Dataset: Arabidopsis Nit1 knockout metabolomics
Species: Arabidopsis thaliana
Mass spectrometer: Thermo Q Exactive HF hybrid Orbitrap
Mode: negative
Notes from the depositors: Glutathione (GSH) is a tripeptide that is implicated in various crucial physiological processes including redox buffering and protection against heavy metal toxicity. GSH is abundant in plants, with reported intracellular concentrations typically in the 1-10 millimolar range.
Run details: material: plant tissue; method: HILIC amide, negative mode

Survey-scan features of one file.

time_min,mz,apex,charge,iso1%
7.43,203.056,7.5e5,-,-
7.43,179.066,6.4e5,-,-
7.43,61.989,4.6e5,-,-
7.43,97.028,4.6e5,-,-
7.43,403.125,4.4e5,-,-
7.43,242.121,3.5e5,-,-
7.43,213.088,2.9e5,-,-
7.43,249.062,2.8e5,-,-
7.43,179.069,2.7e5,-,-
7.44,370.064,1.9e6,1,11
7.44,95.013,1.3e6,-,-
7.44,100.932,1.2e6,-,-
7.44,125.023,1.1e6,-,-
7.44,73.028,6.1e5,-,-
7.44,401.076,4.5e5,-,-
7.44,337.151,4.2e5,-,-
7.44,135.029,3.5e5,-,-
7.44,242.063,3.1e5,-,-
7.44,132.037,3.0e5,-,-
7.44,367.161,3.0e5,-,-
7.45,72.992,2.7e5,-,-
7.46,340.125,3.2e6,1,15
7.46,87.008,2.9e6,1,5
7.46,128.958,2.5e6,1,2
7.46,85.028,2.3e6,-,-
7.46,177.040,7.6e5,-,-
7.46,83.013,6.1e5,-,-
7.46,264.073,4.6e5,-,-
7.46,115.039,3.7e5,-,-
7.46,60.514,3.3e5,-,-
7.46,165.040,3.3e5,-,-
7.46,105.018,3.2e5,-,-
7.46,247.046,3.0e5,-,-
7.46,264.935,2.6e5,-,-
7.47,315.072,3.3e6,1,14
7.47,142.998,2.9e6,1,5
7.47,193.053,2.9e6,-,-
7.47,373.118,2.4e6,1,7
7.47,129.018,1.8e6,-,-
7.47,163.024,1.4e6,-,-
